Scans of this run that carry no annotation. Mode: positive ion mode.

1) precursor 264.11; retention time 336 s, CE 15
s [over 33%] | 79.0664; 132.0771; 132.9704; 138.0691; 153.9669; 167.0940; 198.0856; 207.0266; 210.0875; 213.0911; 246.1017; 249.9904
m [8 to 33%] | 110.0732; 117.0252; 126.0683; 128.9971; 134.9218; 135.1069; 156.0754; 162.9822; 181.1052; 182.1124; 200.1010; 216.9971; 235.2253; 236.0069; 240.9747; 253.2121

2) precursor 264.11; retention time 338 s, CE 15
s [over 33%] | 83.0220; 114.0662; 126.0678; 132.0763; 167.0930; 210.0838; 246.1064
m [8 to 33%] | 71.0614; 72.0553; 81.0456; 96.0770; 116.0838; 121.0907; 134.0831; 146.0924; 154.0861; 164.9428; 168.0753; 173.0819; 174.0897; 186.0867; 189.0150; 189.9964; 193.0819; 207.0329; 224.8919; 228.0960; 236.0047

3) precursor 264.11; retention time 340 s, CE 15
s [over 33%] | 69.0461; 72.0584; 84.0583; 85.0411; 110.0724; 126.0683; 132.0786; 164.9410; 166.9922; 185.1013; 210.0907; 246.1039
m [8 to 33%] | 72.0202; 72.0552; 79.0285; 87.0573; 104.9519; 115.0688; 133.0637; 138.0674; 144.0811; 156.0728; 197.1044; 203.0891; 206.0913; 227.1467; 240.8865; 243.9640

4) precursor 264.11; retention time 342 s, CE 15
s [over 33%] | 85.0422; 144.0776; 167.0916; 210.0842; 246.1032
m [8 to 33%] | 71.0257; 72.0589; 96.0796; 101.0370; 110.0727; 111.0758; 114.0639; 114.9600; 118.0773; 138.0936; 139.0475; 143.0023; 146.0690; 148.0875; 150.0658; 150.9554; 193.0601; 198.9812; 226.0559; 228.0975; 229.9482; 246.1176; 264.1093

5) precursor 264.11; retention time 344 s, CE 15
s [over 33%] | 57.0837; 70.0419; 108.0821; 120.0591; 132.0782; 132.0901; 137.0831; 142.0606; 146.9171; 156.0806; 164.9380; 168.0356; 170.9513; 174.0870; 185.9129; 192.0760; 203.8751; 207.0836; 208.0894; 210.0837; 215.0098; 228.0950; 246.1069
m [8 to 33%] | 116.0838; 138.0699; 151.0977; 177.9456; 194.1061

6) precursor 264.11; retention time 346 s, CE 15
s [over 33%] | 68.0633; 123.0667; 139.0500; 146.0717; 192.0758; 210.0849; 246.1046
m [8 to 33%] | 72.0571; 81.0493; 124.0520; 130.0821; 130.9935; 144.0786; 154.0617; 156.0770; 166.0843; 168.9708; 172.9634; 183.8486; 186.0887; 191.0491; 203.9867; 211.0890; 217.1071; 227.1165; 233.1016; 241.7830; 245.1278

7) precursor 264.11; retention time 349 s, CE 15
s [over 33%] | 84.0572; 85.0411; 132.0798; 132.0913; 135.0780; 144.0764; 164.9412; 167.0928; 174.0855; 185.9108; 207.0279; 210.0813; 228.0964; 246.1052
m [8 to 33%] | 87.0546; 122.1105; 132.0562; 136.8433; 139.0984; 166.9591; 188.9286; 191.0008; 192.0716; 197.0083; 240.9509; 243.8928; 246.0971; 246.1102

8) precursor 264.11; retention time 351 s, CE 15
s [over 33%] | 68.0626; 109.0620; 114.0694; 132.0778; 144.0753; 150.9759; 167.9886; 173.0160; 174.0890; 188.0928; 194.9343; 210.0831; 246.1039; 256.8990
m [8 to 33%] | 53.0507; 83.0484; 96.0555; 128.9288; 156.0757; 167.0987; 174.0782; 186.0873; 197.0093; 200.8622; 208.0903; 210.9131; 212.9221; 251.1275

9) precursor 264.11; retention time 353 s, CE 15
s [over 33%] | 132.0774; 144.0769; 156.0801; 228.0975; 232.8675; 246.1019
m [8 to 33%] | 57.0463; 73.0414; 98.9892; 109.0661; 114.0700; 128.0837; 131.0713; 136.0873; 148.0367; 151.9878; 155.9872; 171.9767; 174.9135; 188.9346; 190.9676; 192.0761; 204.1001; 204.9838; 210.0845; 224.0494; 227.1084; 231.1208

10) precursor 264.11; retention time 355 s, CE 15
s [over 33%] | 72.0582; 80.0608; 121.0883; 132.0790; 174.0820; 246.1033
m [8 to 33%] | 68.0631; 69.0451; 82.0778; 83.1099; 107.0831; 109.0639; 114.1203; 116.9968; 138.0656; 144.0764; 156.0768; 166.0139; 185.9982; 198.9403; 198.9869; 208.0003; 210.0798; 210.0888; 228.0893; 232.1298; 246.1239; 256.0226

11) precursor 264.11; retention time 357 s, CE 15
s [over 33%] | 72.0558; 110.0736; 114.0678; 132.0756; 144.0737; 144.0782; 144.9693; 150.0680; 154.0970; 167.0934; 188.9172; 189.0157; 206.9283; 210.0860; 216.7791; 227.1081; 228.0945
m [8 to 33%] | 72.0985; 73.9571; 90.0696; 114.0800; 139.0991; 158.0781; 175.9969; 179.9892; 191.0904; 215.1136; 247.9594

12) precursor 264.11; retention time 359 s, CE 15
s [over 33%] | 68.0626; 69.0451; 95.0645; 96.0557; 97.0583; 114.0701; 115.0754; 120.0544; 121.0213; 121.0659; 128.9978; 131.0728; 142.9797; 144.0741; 144.0892; 165.0775; 174.0840; 174.9794; 198.0900; 212.9668; 225.0384; 228.0983; 229.0986; 230.1053; 237.0087; 243.0057; 246.1081; 261.8235

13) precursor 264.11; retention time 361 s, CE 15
s [over 33%] | 71.0606; 83.0236; 96.0576; 98.0742; 100.0783; 108.0584; 110.0708; 132.0752; 143.0422; 144.0766; 147.0645; 150.0877; 161.0795; 162.9969; 166.9530; 167.0907; 168.0933; 170.0222; 174.0862; 186.0876; 195.9541; 198.8596; 210.0884; 210.9449; 224.0288; 228.0934; 246.0872; 246.1037

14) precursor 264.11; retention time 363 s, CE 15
s [over 33%] | 68.0609; 81.0447; 83.0220; 84.0548; 84.9738; 97.0402; 98.9885; 110.0736; 112.0509; 112.0881; 114.0675; 120.0565; 139.1029; 149.0832; 186.9781; 197.1046; 198.0867; 210.0832; 210.0897; 223.9514; 228.0965; 236.9683; 246.1039; 247.2487
m [8 to 33%] | 86.9658; 158.0497; 180.9701; 247.9588

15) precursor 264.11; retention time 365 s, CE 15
s [over 33%] | 55.0531; 55.9461; 81.0457; 96.0551; 108.0556; 123.0571; 124.9682; 126.9584; 144.0786; 147.0591; 150.0666; 153.0857; 156.0782; 159.0106; 164.0790; 174.0869; 175.0250; 189.0173; 189.2425; 195.9189; 197.0249; 208.0333; 208.8743; 215.0826; 228.0972; 246.1057; 246.8851; 248.1349

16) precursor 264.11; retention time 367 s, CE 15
s [over 33%] | 55.0694; 72.9502; 96.0586; 100.0528; 102.9626; 110.9906; 124.9825; 133.0885; 134.1104; 144.0773; 168.0978; 174.9963; 189.0209; 189.1103; 189.1179; 189.9942; 230.9976; 246.1037; 254.0177
m [8 to 33%] | 72.0590; 81.0457; 85.0544; 122.0715; 159.0079; 167.0922; 210.0871; 223.8827; 257.1191

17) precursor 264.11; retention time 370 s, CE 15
s [over 33%] | 114.0698; 138.0886; 160.1149; 189.1129; 204.9873; 228.0972
m [8 to 33%] | 98.0464; 114.0772; 123.0700; 126.0702; 132.0575; 132.0805; 134.0962; 135.0679; 142.9285; 144.9731; 147.1044; 156.0777; 159.1070; 164.0820; 181.0465; 188.9096; 203.1273; 204.9245; 210.0867; 217.1139; 225.0319; 235.1299

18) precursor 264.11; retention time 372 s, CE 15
s [over 33%] | 98.0720; 112.0881; 114.0780; 126.0679; 146.0792; 150.0694; 150.9609; 165.0917; 167.0921; 185.1164; 189.1111; 192.0876; 197.0997; 210.0878; 226.9317; 235.0856; 246.1048; 246.1103; 251.0603
m [8 to 33%] | 85.0422; 87.9752; 120.0690; 123.0732; 138.0924; 162.9606; 204.0934; 206.2406; 229.9167

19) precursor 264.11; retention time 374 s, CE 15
s [over 33%] | 72.0571; 85.0424; 102.9820; 114.0695; 116.9344; 117.1024; 127.0512; 132.0787; 144.0761; 152.0827; 174.0874; 184.8735; 186.9813; 197.0090; 210.0883; 215.1056; 228.0961; 246.1041; 247.0031
m [8 to 33%] | 73.0400; 78.0461; 109.0682; 110.0726; 121.8458; 138.0650; 192.0777; 227.0441; 229.9464

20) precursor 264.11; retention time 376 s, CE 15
s [over 33%] | 67.0657; 71.0609; 83.0239; 84.0551; 85.0404; 97.1136; 100.0917; 121.9798; 123.1071; 126.0673; 132.0781; 136.9451; 137.0844; 155.0711; 163.0930; 169.9719; 176.0000; 178.8763; 179.0927; 186.0053; 192.0766; 197.9917; 215.1042; 235.0415; 237.1296; 247.1090; 254.0190; 260.9242

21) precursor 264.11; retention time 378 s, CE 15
s [over 33%] | 69.0567; 80.0611; 85.0402; 98.0717; 100.0885; 109.0646; 114.0688; 128.0811; 132.0766; 132.9720; 134.0962; 137.0828; 138.0906; 144.0773; 169.9821; 170.0405; 174.0004; 185.1067; 186.0888; 189.0140; 202.7676; 203.1148; 220.8918; 228.0972; 236.0091; 246.1143; 246.9331; 264.1069

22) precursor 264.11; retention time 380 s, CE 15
s [over 33%] | 246.1048
m [8 to 33%] | 72.0554; 90.0672; 96.0594; 99.0677; 100.0535; 105.0720; 110.0718; 114.0657; 123.0667; 132.0788; 138.0718; 138.0931; 143.0140; 156.0789; 182.0924; 185.1014; 186.1096; 187.0711; 192.8893; 197.9346; 200.0449; 208.0126; 218.2001; 225.0406; 229.1087; 236.0137; 246.0971

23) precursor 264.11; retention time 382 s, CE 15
s [over 33%] | 90.9612; 112.0509; 121.0764; 128.0851; 132.0805; 132.1313; 136.0515; 144.9299; 146.0714; 150.0654; 151.0959; 153.0844; 167.0922; 168.0971; 174.9349; 180.8849; 182.0922; 191.0405; 192.0778; 210.0857; 247.1130
m [8 to 33%] | 85.0413; 114.9706; 149.1166; 170.9240; 181.1788; 187.0201; 208.0995

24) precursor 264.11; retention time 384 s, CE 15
s [over 33%] | 90.0681; 96.0553; 110.9900; 126.0657; 128.1078; 132.0779; 138.0914; 144.0761; 150.0672; 162.8419; 175.0687; 186.0125; 246.1049
m [8 to 33%] | 70.0406; 86.0165; 94.0784; 97.0403; 99.0571; 109.0591; 109.0762; 132.0915; 144.9694; 147.0052; 158.0942; 168.0816; 170.9250; 174.9675; 195.9816

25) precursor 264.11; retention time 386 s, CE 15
s [over 33%] | 106.0786; 106.9742; 110.0729; 113.0362; 132.0786; 156.0792; 167.0928; 180.0852; 198.0865; 209.1425; 213.9791; 222.9637; 228.9070
m [8 to 33%] | 70.0765; 101.0375; 108.0572; 109.0889; 132.0898; 150.0864; 186.9783; 187.0981; 192.0747; 198.0769; 215.9825; 220.0182; 220.1025; 228.0974; 246.1076

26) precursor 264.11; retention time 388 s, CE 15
s [over 33%] | 68.0627; 79.0664; 83.0225; 83.0509; 106.0785; 108.0915; 110.0748; 115.0526; 132.0563; 132.0778; 138.0694; 139.0502; 145.0885; 168.0780; 185.1007; 194.9746; 198.0868; 207.0816; 207.8386; 210.0843; 212.0955; 224.9951; 228.0922; 246.1080
m [8 to 33%] | 69.0434; 109.0668; 131.9847; 165.9523

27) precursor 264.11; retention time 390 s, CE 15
s [over 33%] | 72.0571; 85.0441; 101.0349; 114.0684; 123.0222; 126.0680; 131.0699; 132.0560; 132.0777; 132.9711; 132.9902; 141.0805; 144.0782; 148.0137; 152.0809; 164.9319; 167.0941; 173.1046; 182.9008; 186.0882; 192.0742; 194.9139; 209.0101; 210.0884; 219.0824; 228.0969; 246.1018
m [8 to 33%] | 144.1836

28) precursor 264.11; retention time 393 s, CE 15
s [over 33%] | 98.9882; 174.0854; 210.0861; 215.1628; 224.9353; 246.0788; 246.1080
m [8 to 33%] | 60.0571; 82.0517; 83.0231; 102.0402; 112.0532; 119.0720; 133.9817; 139.0502; 150.0708; 150.0841; 156.0768; 165.8930; 173.9743; 176.0906; 177.0792; 186.0997; 186.1072; 192.0722; 202.8945; 206.9341; 238.2796

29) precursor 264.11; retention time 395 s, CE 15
s [over 33%] | 108.0552; 114.0672; 132.0785; 134.0950; 137.0827; 138.0701; 144.0769; 146.0718; 167.0968; 171.8606; 186.9808; 207.0316; 210.0949; 225.0606; 246.1078
m [8 to 33%] | 80.0621; 102.9603; 132.0579; 133.0829; 135.1290; 139.0708; 167.0912; 182.0929; 196.8494; 222.9641; 224.8681; 229.0836; 254.0142

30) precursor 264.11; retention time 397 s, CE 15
s [over 33%] | 115.0782; 126.0666; 127.0656; 132.0777; 132.0862; 134.9100; 137.0820; 138.0675; 152.9159; 155.0970; 167.0935; 168.9116; 174.0668; 176.0978; 182.0948; 186.1126; 200.1043; 222.9456; 234.1041; 246.1069; 249.0958; 254.0156
m [8 to 33%] | 84.0557; 108.0572; 141.0651; 150.0695; 204.1523; 249.1544

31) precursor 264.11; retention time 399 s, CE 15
s [over 33%] | 84.9524; 85.0422; 87.0763; 99.0592; 102.8822; 114.0806; 122.0893; 132.0663; 132.0751; 132.0939; 139.0526; 139.1017; 146.0729; 146.0922; 152.8878; 157.0198; 164.0435; 168.0767; 168.1354; 182.9023; 183.9899; 198.8651; 200.1026; 207.0267; 227.1114; 232.0644; 242.9026; 244.9536

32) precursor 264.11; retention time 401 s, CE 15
s [over 33%] | 132.0776; 137.0784; 138.0673; 139.0538; 144.0766; 175.0993; 185.0932; 186.0869; 210.1040; 223.0649; 228.0944; 246.1017; 246.1060
m [8 to 33%] | 102.9301; 123.0741; 124.0521; 124.9692; 128.0850; 163.0745; 164.9261; 164.9424; 168.0737; 198.0122; 207.0292; 210.0825; 227.1317; 233.0754; 254.0211

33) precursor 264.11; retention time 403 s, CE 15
s [over 33%] | 69.0469; 85.0424; 109.0638; 126.0685; 135.0084; 149.9355; 167.0890; 167.0947; 185.1050; 189.0159; 192.0764; 246.1059
m [8 to 33%] | 72.0578; 109.0877; 127.0696; 132.0819; 134.0705; 135.0782; 139.0935; 144.0774; 160.0895; 169.9855; 210.0888; 222.0840; 223.0803; 225.1828; 227.1120; 228.0970

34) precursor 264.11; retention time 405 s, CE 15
s [over 33%] | 57.0558; 85.0386; 99.0157; 111.0434; 114.0675; 118.0417; 132.0770; 144.0795; 164.9420; 167.0915; 186.1102; 187.0889; 196.9572; 228.0940
m [8 to 33%] | 67.0301; 97.0774; 105.0839; 133.0629; 137.0832; 138.0907; 139.1018; 144.9725; 156.0119; 157.0819; 174.0668; 180.8996; 216.9560; 246.1053

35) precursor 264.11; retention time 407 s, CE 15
s [over 33%] | 69.0578; 72.0589; 72.0924; 88.0512; 96.0578; 108.0566; 111.9675; 114.0667; 130.9477; 132.9719; 138.0792; 138.0902; 141.9671; 144.0763; 144.0841; 156.0783; 161.8923; 167.0965; 174.0882; 178.1414; 187.9291; 201.9342; 202.8830; 204.1028; 225.9476; 228.0945; 234.9608; 245.1246

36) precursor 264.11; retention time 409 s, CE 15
s [over 33%] | 116.9958; 132.0775; 132.9695; 133.0625; 138.0688; 138.0928; 167.0947; 185.1004; 191.0083; 210.0847; 211.0907; 218.8819; 246.1038
m [8 to 33%] | 81.0458; 97.0189; 108.0664; 109.0409; 111.0676; 137.0820; 151.0954; 157.0793; 183.1284; 187.9238; 189.0197; 209.1008; 247.0616; 247.9520; 248.2103

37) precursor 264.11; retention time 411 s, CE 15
s [over 33%] | 72.0584; 108.0566; 109.1135; 110.0702; 114.0679; 132.0789; 144.0357; 144.0798; 144.9726; 162.9787; 164.9962; 174.0865; 192.0772; 207.0252; 225.0405; 236.9743; 246.1036
m [8 to 33%] | 81.0831; 84.9717; 94.0795; 107.9443; 126.0684; 129.0001; 144.9536; 150.0655; 162.0638; 189.1093; 235.0514

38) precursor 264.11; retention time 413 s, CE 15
s [over 33%] | 68.0622; 71.0606; 82.0781; 84.9730; 99.0578; 122.0737; 132.0782; 144.0788; 156.0774; 167.0905; 191.0926; 201.9353; 210.0849; 228.0940; 236.9151; 246.0993; 247.9606
m [8 to 33%] | 98.9877; 116.0748; 123.0684; 138.0881; 144.0945; 159.0933; 165.0776; 181.0907; 198.9720; 210.0935; 227.1172

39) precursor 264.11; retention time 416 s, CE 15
s [over 33%] | 92.0639; 107.0629; 108.0573; 114.0680; 126.0685; 128.0836; 138.0677; 174.0870; 178.9384; 185.1021; 210.0867; 228.0957
m [8 to 33%] | 70.0420; 122.0742; 123.0563; 128.0669; 132.0779; 132.0890; 139.0986; 144.0744; 158.9389; 188.9318; 196.9605; 217.0422; 237.0325; 237.0387; 247.1165; 255.0253

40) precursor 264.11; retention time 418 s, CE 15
s [over 33%] | 114.0699; 132.0806; 150.0685; 172.0724; 173.1031; 228.0944; 246.1070
m [8 to 33%] | 108.0586; 109.0638; 110.0711; 112.0622; 120.9725; 132.0740; 133.0784; 134.0953; 138.0829; 139.0732; 146.0714; 152.9112; 176.9649; 194.9109; 197.2276; 197.9318; 198.0816; 199.0988; 228.2729; 232.0902; 247.1133

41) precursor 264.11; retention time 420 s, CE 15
s [over 33%] | 114.0679; 132.0682; 132.0770; 144.0762; 202.0007; 207.0867; 210.0873
m [8 to 33%] | 80.0611; 81.0681; 98.9918; 107.0661; 121.0523; 137.0802; 140.0803; 167.0932; 168.0760; 174.1245; 175.0889; 186.1992; 188.9377; 194.9351; 199.1138; 202.2245; 221.8924; 223.1510; 228.0977; 239.8981; 246.1228

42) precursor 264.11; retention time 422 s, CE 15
s [over 33%] | 72.0572; 96.0541; 108.0571; 109.0632; 114.0681; 118.0383; 132.0790; 138.0663; 145.0798; 151.1001; 189.0152; 234.1875; 246.1083
m [8 to 33%] | 80.0624; 110.9887; 122.0700; 122.0932; 124.0692; 141.9062; 156.0715; 164.0795; 183.1287; 201.8640; 208.8949; 221.9379; 224.9453; 245.1211; 247.9605

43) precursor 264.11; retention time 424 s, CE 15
s [over 33%] | 108.0575; 114.0706; 132.0788; 228.0934; 246.1074
m [8 to 33%] | 55.0681; 80.9615; 95.0600; 121.0773; 122.0727; 128.0842; 151.0508; 157.0803; 165.0788; 174.0149; 174.9780; 184.8745; 185.1020; 186.0039; 196.9869; 202.0042; 204.0838; 207.0259; 220.0341; 220.8830; 226.9143; 234.1137; 247.9618

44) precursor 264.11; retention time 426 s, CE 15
s [over 33%] | 69.0850; 80.9619; 83.0735; 86.0727; 87.0435; 87.0543; 110.0737; 110.9892; 127.9576; 129.0822; 132.9174; 135.0567; 137.1050; 139.0502; 142.9325; 144.0796; 146.0955; 156.0765; 165.0665; 166.0618; 167.0971; 174.0887; 185.1028; 190.9917; 216.9382; 228.0878; 246.1080; 246.1277

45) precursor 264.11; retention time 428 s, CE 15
s [over 33%] | 82.0425; 82.0798; 84.9726; 96.0591; 114.0678; 132.0777; 144.0763; 154.0870; 156.0758; 167.0914; 182.9771; 189.0218; 217.1034; 221.9142; 222.9693; 246.1046
m [8 to 33%] | 80.0630; 80.0690; 85.0390; 98.0703; 112.0523; 131.0736; 139.0985; 147.0625; 153.1170; 193.9103; 214.0250; 225.8522

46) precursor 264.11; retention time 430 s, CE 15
s [over 33%] | 84.0577; 85.0411; 100.0521; 103.0527; 121.0787; 123.0683; 123.0736; 129.0003; 132.0782; 146.0717; 167.0924; 169.9774; 173.0533; 180.0749; 182.2275; 198.9377; 210.0872; 222.1497; 228.0887; 228.0948; 234.9610; 241.9362; 246.1103
m [8 to 33%] | 70.0546; 73.0420; 83.0706; 198.1398; 227.1053

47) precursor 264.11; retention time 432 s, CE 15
s [over 33%] | 79.0676; 94.0392; 110.0725; 114.0658; 122.0717; 124.0533; 126.0698; 132.0821; 132.0902; 139.0988; 144.0787; 145.1153; 148.0856; 156.0771; 162.0647; 167.0908; 168.9710; 174.0817; 179.1059; 182.1289; 186.9566; 200.0695; 210.0872; 210.9362; 228.0959; 236.0038; 246.1061
m [8 to 33%] | 248.9980

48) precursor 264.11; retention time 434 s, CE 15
s [over 33%] | 68.0611; 72.9492; 90.0687; 114.0673; 132.0788; 139.0502; 167.0906; 174.0654; 175.0883; 196.9061; 246.1045
m [8 to 33%] | 83.0223; 84.0597; 85.0757; 110.0720; 138.0677; 141.0104; 145.0806; 148.0722; 158.0558; 162.0664; 165.0429; 198.9620; 205.0129; 222.1529; 229.1021; 248.1071; 261.8913

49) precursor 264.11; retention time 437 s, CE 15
s [over 33%] | 51.9512; 52.8945; 85.0398; 109.0636; 110.0748; 110.9952; 117.9680; 127.0690; 132.0779; 138.0932; 143.1020; 144.0759; 150.0667; 151.0744; 152.9139; 153.1056; 164.0809; 185.1035; 193.1172; 197.0326; 197.1031; 207.0810; 216.1016; 216.9534; 224.9421; 236.1301; 246.1025; 247.9528

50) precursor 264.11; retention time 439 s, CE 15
s [over 33%] | 90.0680; 96.0561; 108.0578; 109.0682; 114.0693; 120.0558; 132.0780; 134.0846; 144.0776; 150.1086; 167.0894; 168.0800; 186.0855; 190.0193; 202.0680; 204.0946; 210.0842; 210.0915; 245.1167
m [8 to 33%] | 94.0787; 138.0316; 141.9850; 146.0934; 174.0682; 186.9789; 196.0078; 206.0579; 228.0943

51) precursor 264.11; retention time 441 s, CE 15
s [over 33%] | 50.9632; 85.0404; 86.0740; 95.0719; 98.9903; 106.0788; 110.0726; 114.0793; 138.0655; 150.9773; 168.9813; 188.9348; 226.9752; 245.1189; 246.1040
m [8 to 33%] | 68.0608; 69.0463; 80.9626; 114.0701; 126.1055; 132.0766; 137.0937; 144.0628; 147.1005; 149.0488; 176.9328; 199.8663; 217.0364

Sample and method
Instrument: Waters SYNAPT G2-S
